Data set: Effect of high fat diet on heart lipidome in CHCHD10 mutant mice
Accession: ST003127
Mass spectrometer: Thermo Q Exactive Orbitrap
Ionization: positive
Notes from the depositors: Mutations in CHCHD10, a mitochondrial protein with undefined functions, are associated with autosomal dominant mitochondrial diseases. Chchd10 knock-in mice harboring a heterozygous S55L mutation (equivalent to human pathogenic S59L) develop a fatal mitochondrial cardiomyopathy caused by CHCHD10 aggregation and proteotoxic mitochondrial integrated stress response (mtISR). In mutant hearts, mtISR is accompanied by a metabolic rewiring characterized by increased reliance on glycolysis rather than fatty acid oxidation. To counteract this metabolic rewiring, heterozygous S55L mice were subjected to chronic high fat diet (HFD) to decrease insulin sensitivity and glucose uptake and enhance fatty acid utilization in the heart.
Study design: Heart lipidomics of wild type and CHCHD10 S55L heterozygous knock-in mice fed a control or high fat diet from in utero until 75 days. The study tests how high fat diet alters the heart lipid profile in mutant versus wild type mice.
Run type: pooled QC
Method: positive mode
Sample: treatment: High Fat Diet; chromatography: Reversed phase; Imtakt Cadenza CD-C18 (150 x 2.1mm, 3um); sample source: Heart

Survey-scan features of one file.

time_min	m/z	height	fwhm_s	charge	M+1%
23.00	984.856	4.4e5	10	-	-
23.02	892.794	8.6e6	19	1	64
23.02	788.674	7.9e6	20	1	51
23.02	575.503	6.8e6	36	1	42
23.02	862.747	5.8e6	19	-	-
23.02	914.779	5.4e6	23	1	65
23.02	919.814	5.0e6	15	-	-
23.02	836.730	4.0e6	17	1	68
23.02	871.735	3.8e6	19	1	50
23.02	722.663	2.7e6	6	1	43
23.02	857.757	1.9e6	9	1	58
23.02	269.226	1.6e6	7	-	-
23.02	980.803	1.3e6	9	-	-
23.04	888.763	8.8e6	17	1	60
23.04	809.490	4.5e6	8	-	-
23.04	696.649	2.0e6	8	1	58
23.04	883.770	1.9e6	13	1	55
23.04	636.701	1.4e6	6	-	-
23.04	423.397	8.1e5	8	-	-
23.04	371.221	8.0e5	10	-	-
23.04	551.504	6.8e5	12	-	-
23.06	629.546	6.2e6	36	-	-
23.06	599.553	5.2e6	9	1	55
23.06	727.565	4.0e6	9	1	53
23.06	631.470	2.8e6	9	1	49
23.06	563.409	2.7e6	10	-	-
23.06	611.555	2.4e6	8	-	-
23.06	585.539	2.3e6	9	1	42
23.06	643.472	2.2e6	9	1	35
23.06	413.268	1.9e6	8	-	-
23.06	725.548	1.8e6	9	-	-
23.06	687.532	1.8e6	10	-	-
23.06	381.242	1.7e6	9	-	-
23.06	537.392	1.7e6	8	-	-
23.06	597.538	1.5e6	10	-	-
23.06	263.127	1.4e6	9	-	-
23.06	619.470	1.3e6	9	-	-
23.06	271.241	1.2e6	8	-	-
23.06	367.335	1.2e6	16	-	-
23.06	531.492	8.2e5	8	-	-
23.06	435.398	6.9e5	8	-	-
23.06	767.632	5.4e5	6	-	-
23.06	740.713	4.3e5	10	-	-
23.08	853.680	8.0e6	10	-	-
23.08	777.617	7.3e6	9	1	59
23.08	699.534	6.7e6	9	1	45
23.08	373.237	6.1e6	8	1	26
23.08	739.565	5.8e6	9	1	51
23.08	685.519	4.9e6	9	1	39
23.08	575.408	4.8e6	9	1	42
23.08	507.346	4.5e6	9	1	45
23.08	838.667	4.5e6	9	-	-
23.08	387.252	4.4e6	8	1	29
23.08	481.330	4.3e6	8	1	38
23.08	327.304	3.8e6	9	1	33
23.08	549.393	3.4e6	9	1	37
23.08	495.346	3.3e6	8	-	-
23.08	521.362	3.1e6	9	1	16
23.08	395.366	2.9e6	8	1	23
23.08	589.425	2.7e6	10	-	-
23.08	319.190	2.5e6	9	-	-
23.08	439.284	2.4e6	9	-	-
23.08	381.351	2.4e6	6	-	-
23.08	341.319	2.3e6	9	-	-
23.08	463.429	2.2e6	9	-	-
23.08	657.487	2.1e6	8	-	-
23.08	453.299	2.0e6	9	-	-
23.08	285.257	1.6e6	9	-	-
23.08	493.331	1.4e6	6	-	-
23.08	711.533	7.4e5	6	-	-
23.08	449.413	7.4e5	10	-	-
23.08	385.236	7.0e5	9	-	-
23.08	383.366	6.9e5	8	-	-
23.08	449.304	6.7e5	9	-	-
23.08	951.735	6.7e5	10	-	-
23.08	265.143	4.9e5	6	-	-
23.10	763.601	7.7e6	9	1	75
23.10	331.189	4.3e6	9	1	26
23.10	617.455	3.9e6	9	1	41
23.10	1143.365	3.5e6	6	1	69
23.10	477.445	3.1e6	9	1	47
23.10	545.508	3.0e6	10	1	52
23.10	409.382	2.9e6	9	-	-
23.10	823.656	2.6e6	9	1	66
23.10	833.583	2.6e6	12	-	-
23.10	465.445	2.4e6	9	-	-
23.10	259.241	2.3e6	9	-	-
23.10	1142.366	2.2e6	9	-	-
23.10	781.611	1.8e6	6	-	-
23.10	355.335	1.7e6	6	-	-
23.10	299.273	1.6e6	6	-	-
23.10	353.320	1.5e6	6	-	-
23.10	475.429	1.4e6	6	-	-
23.10	731.575	1.4e6	8	-	-
23.10	407.366	1.4e6	8	-	-
23.10	339.304	1.2e6	9	-	-
23.10	345.205	7.3e5	8	-	-
23.10	355.226	6.5e5	10	-	-
23.10	333.205	6.0e5	6	-	-
23.10	303.158	4.6e5	8	-	-
23.12	817.609	7.9e6	10	1	71
23.12	812.755	4.8e6	9	-	-
23.12	834.592	2.6e6	17	-	-
23.12	427.283	1.7e6	10	-	-
23.12	313.288	1.5e6	10	-	-
23.12	251.127	1.3e6	7	-	-
23.12	832.700	1.2e6	17	-	-
23.12	564.413	1.2e6	9	-	-
23.12	369.351	6.4e5	26	-	-
23.12	483.347	5.8e5	8	-	-
23.12	257.226	4.4e5	9	-	-
23.15	863.752	3.6e6	17	-	-
23.15	637.611	1.5e6	8	1	55
23.15	273.257	1.4e6	10	-	-
23.15	1018.818	1.2e6	7	1	73
23.15	678.675	1.1e6	11	-	-
23.15	543.491	9.9e5	8	-	-
23.15	950.733	9.9e5	12	-	-
23.15	663.627	7.8e5	14	-	-
23.15	636.664	6.2e5	8	-	-
23.15	593.447	5.6e5	10	-	-
23.17	635.543	1.4e6	23	-	-
23.17	966.752	1.4e6	10	1	76
23.17	660.664	9.4e5	5	-	-
23.17	469.331	9.0e5	12	-	-
23.17	619.600	7.4e5	11	-	-
23.17	617.513	7.2e5	11	-	-
23.19	1056.833	5.8e6	10	1	77
23.19	724.643	1.4e6	8	1	59
23.19	383.330	1.4e6	8	-	-
23.19	873.751	8.7e5	12	-	-
23.19	663.948	5.6e5	31	-	-
23.22	890.723	2.2e6	14	1	78
23.22	994.819	1.4e6	7	1	66
23.22	899.765	1.3e6	20	1	59
23.22	750.659	1.2e6	10	1	48
23.22	938.778	8.8e5	29	1	60
23.22	1187.749	7.7e5	11	1	62
23.22	940.737	6.6e5	7	-	-
23.22	932.788	6.0e5	5	-	-
23.22	1186.993	4.9e5	5	-	-
23.22	654.638	4.9e5	8	-	-
23.24	920.824	3.4e6	19	1	67
23.24	864.705	2.8e6	14	1	68
23.24	894.808	2.7e6	15	1	64
23.24	630.552	2.6e6	24	1	35
23.24	974.872	1.4e6	15	-	-
23.24	706.669	1.0e6	10	1	54
23.24	794.645	8.4e5	12	-	-
23.24	961.861	7.5e5	14	-	-
23.24	662.571	6.8e5	25	1	57
23.24	640.587	5.5e5	18	1	58
23.24	680.655	5.2e5	10	-	-
23.24	772.273	4.3e5	18	-	-
23.24	392.287	4.2e5	27	-	-
23.24	614.571	4.1e5	23	-	-
23.24	671.633	3.6e5	5	-	-
23.24	611.540	3.5e5	12	-	-
23.26	1032.834	7.5e6	11	1	63
23.26	992.768	4.2e6	8	1	69
23.26	724.716	1.3e6	10	1	60
23.26	776.675	1.2e6	14	1	57
23.26	982.818	8.5e5	11	1	75
23.26	956.801	8.0e5	8	1	64
23.26	1019.784	7.5e5	11	-	-
23.26	637.557	7.2e5	21	-	-
23.26	904.793	6.4e5	8	-	-
23.26	710.665	5.1e5	8	-	-
23.26	550.628	3.6e5	18	-	-
23.28	942.753	6.0e6	15	1	68
23.28	712.644	3.8e6	10	1	55
23.28	838.747	2.8e6	11	1	64
23.28	834.715	1.3e6	10	1	59
23.28	997.867	1.2e6	8	1	62
23.28	860.731	1.0e6	17	-	-
23.28	946.841	9.6e5	17	1	60
23.28	680.690	8.6e5	8	1	50
23.28	808.737	7.3e5	8	1	53
23.28	398.435	7.3e5	7	-	-
23.28	808.701	6.9e5	8	1	41
23.28	522.560	6.7e5	8	-	-
23.28	885.787	6.3e5	12	-	-
23.28	1023.882	6.3e5	7	1	91
23.28	551.503	5.7e5	22	-	-
23.28	385.273	4.2e5	21	-	-
23.28	790.622	3.8e5	12	-	-
23.28	879.723	3.7e5	7	-	-
23.31	874.787	1.7e6	22	1	64
23.31	834.753	1.5e6	10	1	53
23.31	1070.849	1.2e6	11	1	77
23.31	940.793	1.2e6	15	1	65
23.31	822.752	9.4e5	11	1	54
23.31	664.456	9.3e5	27	-	-
23.31	986.872	7.8e5	17	1	60
23.31	1001.891	7.8e5	17	-	-
23.31	820.738	7.0e5	12	-	-
23.31	367.335	6.9e5	11	-	-
23.31	750.560	6.2e5	14	-	-
23.31	806.723	5.0e5	8	1	74
23.31	758.701	4.0e5	6	-	-
23.31	949.860	3.8e5	21	-	-
23.31	967.812	3.7e5	19	-	-
23.33	864.763	7.1e6	14	1	65
23.33	788.615	7.1e6	22	-	-
23.33	916.738	2.7e6	15	1	63
23.33	848.768	1.4e6	15	1	60
23.33	870.695	1.3e6	7	1	77
23.33	802.690	1.3e6	17	1	50
23.33	744.553	1.2e6	22	-	-
23.33	1059.852	1.2e6	15	-	-
23.33	836.612	1.1e6	22	-	-
23.33	759.636	9.6e5	8	-	-
23.33	784.584	8.5e5	23	-	-
23.33	828.706	8.5e5	7	1	54
23.33	960.858	8.3e5	17	-	-
23.33	761.586	8.3e5	21	1	64
23.33	794.566	8.2e5	21	-	-
23.33	1018.780	8.1e5	11	-	-
23.33	806.568	7.8e5	18	1	54
23.33	975.876	7.3e5	14	-	-
23.33	734.568	6.5e5	12	-	-
23.33	776.557	5.7e5	21	-	-
23.33	872.771	5.7e5	12	-	-
23.33	838.631	5.6e5	17	-	-
23.33	783.572	4.7e5	22	-	-
23.33	972.856	4.6e5	14	1	83
23.33	776.748	4.4e5	7	-	-
23.33	591.534	4.3e5	17	-	-
23.33	934.842	4.0e5	17	-	-
23.33	610.540	3.7e5	14	-	-
23.33	676.998	3.5e5	7	-	-
23.35	837.521	7.0e6	8	1	42
23.35	856.723	1.8e6	11	1	55
23.35	802.763	1.0e6	11	1	57
23.35	1035.850	1.0e6	17	-	-
23.35	338.341	8.6e5	27	-	-
23.35	618.513	5.4e5	29	-	-
23.35	1044.799	4.2e5	7	-	-
23.35	750.696	3.6e5	10	1	64
23.38	944.821	1.2e6	10	1	70
23.38	726.659	1.0e6	14	1	52
23.38	1189.008	7.1e5	11	1	93
23.38	1189.763	6.5e5	17	1	54
23.38	587.539	5.1e5	17	-	-
23.38	1045.802	5.0e5	6	-	-
23.38	808.581	4.5e5	21	-	-
23.40	1084.866	2.0e6	12	1	79
23.40	942.808	1.7e6	19	1	69
23.40	724.680	1.5e6	8	1	64
23.40	691.658	1.3e6	8	1	58
23.40	1046.853	1.2e6	11	1	83
23.40	886.746	1.1e6	14	1	43
23.40	662.947	9.4e5	23	-	-
23.40	828.778	9.2e5	10	1	74
23.40	912.759	9.0e5	10	1	78
23.40	412.451	8.7e5	7	-	-
23.40	664.732	8.5e5	10	1	58
23.40	673.648	7.9e5	7	-	-
23.40	996.836	7.0e5	4	1	48
23.40	1171.981	7.0e5	10	1	79
23.40	698.664	6.6e5	10	1	46
23.40	738.731	6.3e5	11	1	51
23.40	852.711	3.7e5	10	-	-
23.40	632.568	3.6e5	17	-	-
23.40	633.530	3.5e5	15	-	-
23.40	548.540	3.4e5	15	-	-
23.42	752.675	2.6e6	11	1	45
23.42	665.643	2.0e6	8	1	48
23.42	924.801	8.4e5	12	1	84
23.42	847.678	6.6e5	12	1	52
23.42	896.714	6.4e5	7	-	-
23.42	565.566	4.6e5	11	-	-
23.42	825.695	3.9e5	11	-	-
23.45	936.802	1.4e6	5	1	67
23.45	1022.852	1.4e6	11	1	79
23.45	647.633	1.1e6	8	-	-
23.45	910.786	1.0e6	12	1	54
23.45	313.273	6.3e5	22	-	-
23.45	915.681	5.4e5	8	1	56
23.45	597.487	5.3e5	10	-	-
23.45	989.836	4.0e5	14	-	-
23.45	878.779	3.9e5	17	-	-
23.45	520.509	3.6e5	22	-	-
23.45	889.668	3.5e5	7	-	-
23.47	778.691	4.0e6	11	1	56
23.47	781.648	3.5e6	9	1	67
23.47	978.847	3.0e6	9	1	69
23.47	964.832	2.2e6	7	1	74
23.47	952.832	1.9e6	11	-	-
23.47	1028.861	9.9e5	18	1	81
23.47	1015.851	7.4e5	7	-	-
23.47	949.725	6.8e5	9	1	72
23.47	639.627	6.2e5	5	-	-
23.47	682.670	5.9e5	11	-	-
23.47	874.696	5.7e5	9	-	-
23.47	986.812	5.5e5	5	-	-
23.47	752.559	5.2e5	8	-	-
23.47	759.572	5.0e5	26	-	-
23.47	660.952	5.0e5	18	-	-
23.47	923.841	4.1e5	22	-	-
23.47	748.525	3.5e5	22	-	-
23.49	804.707	3.7e6	12	1	59
23.49	1020.799	2.3e6	11	1	85
23.49	816.675	1.2e6	12	-	-
23.49	1002.902	7.8e5	18	1	69
23.49	976.886	7.5e5	21	1	52
23.49	1086.875	7.1e5	12	-	-
23.49	1014.849	7.0e5	8	-	-
23.49	1002.849	6.0e5	16	1	93
23.49	988.887	6.0e5	21	1	48
23.49	848.806	5.3e5	5	-	-
23.49	708.685	4.6e5	12	-	-
23.49	1064.813	4.6e5	5	1	80
23.49	962.871	4.2e5	23	1	74
23.49	877.725	3.8e5	8	-	-
23.49	965.698	3.8e5	5	-	-
23.49	1052.862	3.7e5	7	-	-
23.51	830.722	5.9e6	11	1	58
23.51	856.738	5.7e6	11	1	66
23.51	1010.849	3.2e6	11	1	70
23.51	1060.865	2.1e6	11	1	66
23.51	899.707	1.2e6	20	1	65
23.51	765.578	9.4e5	29	-	-
23.51	1051.912	9.0e5	8	1	70
23.51	968.819	5.8e5	9	-	-
23.51	661.951	4.6e5	25	-	-
23.51	1191.024	4.4e5	7	1	67
23.51	822.788	4.1e5	8	-	-
23.54	893.797	4.8e6	13	1	35
23.54	984.835	1.5e6	9	1	62
23.54	752.748	9.1e5	8	-	-
23.54	836.732	7.8e5	11	1	85
23.54	1025.896	7.6e5	5	-	-
23.54	873.692	6.8e5	15	-	-
23.54	988.830	6.4e5	14	-	-
23.54	632.528	6.2e5	39	-	-
23.56	918.808	7.4e6	23	1	74
23.56	866.778	2.9e6	9	1	58
23.56	603.440	2.4e6	8	1	46
23.56	659.502	1.9e6	8	1	38
23.56	399.252	1.8e6	8	-	-
23.56	591.440	1.7e6	8	-	-
23.56	923.743	1.6e6	7	-	-
23.56	441.299	1.4e6	7	1	31
23.56	906.754	1.3e6	11	-	-
23.56	523.377	1.3e6	8	-	-
23.56	327.304	6.7e5	5	-	-
23.56	387.252	6.6e5	5	-	-
23.56	617.456	6.1e5	7	-	-
23.56	685.519	5.9e5	4	-	-
23.56	545.508	5.1e5	7	-	-
23.56	667.615	4.5e5	5	-	-
23.56	1047.816	4.3e5	7	-	-
23.58	740.675	7.0e6	9	1	49
23.58	951.797	6.0e6	8	1	29
23.58	964.808	5.6e6	7	1	63
23.58	885.670	4.9e6	8	1	66
23.58	907.725	4.3e6	9	1	81
23.58	713.549	3.9e6	8	1	46
23.58	936.778	3.0e6	9	1	85
23.58	781.612	2.8e6	8	1	58
23.58	467.315	2.7e6	7	1	47
23.58	671.502	2.5e6	9	1	51
23.58	535.377	2.5e6	8	1	47
23.58	645.487	1.9e6	9	1	61
23.58	577.425	1.9e6	8	-	-
23.58	727.565	1.8e6	7	1	36
23.58	509.362	1.8e6	8	1	27
23.58	739.566	1.7e6	9	-	-
23.58	850.783	1.7e6	11	1	52
23.58	836.768	1.3e6	9	1	54
23.58	804.778	1.2e6	15	1	57
23.58	901.646	1.1e6	5	-	-
23.58	507.346	9.6e5	5	-	-
23.58	831.664	9.0e5	7	-	-
23.58	824.768	8.2e5	11	-	-
23.58	495.440	7.3e5	7	-	-
23.58	807.626	6.6e5	5	-	-
23.58	613.569	6.3e5	5	-	-
23.58	395.366	6.0e5	8	-	-
23.58	1121.995	5.3e5	23	-	-
23.60	876.801	3.6e6	12	1	63
23.60	605.547	2.5e6	42	1	38
23.60	1036.865	2.4e6	15	1	71
23.60	547.471	2.3e6	9	1	35
23.60	944.820	1.8e6	11	1	73
23.60	455.315	1.5e6	8	1	34
23.60	932.768	1.4e6	9	1	67
23.60	862.747	1.2e6	15	-	-
23.60	521.456	1.0e6	8	-	-
23.60	767.598	9.8e5	5	1	57
23.60	519.440	9.2e5	5	-	-
23.60	331.190	5.9e5	8	-	-
23.60	439.283	5.5e5	5	-	-
23.62	902.814	6.4e6	13	1	57
23.62	888.799	4.6e6	12	1	85
23.62	849.694	4.0e6	11	1	56
23.62	862.784	2.9e6	12	1	55
23.62	823.677	2.3e6	8	1	81
23.62	1022.811	2.3e6	14	1	84
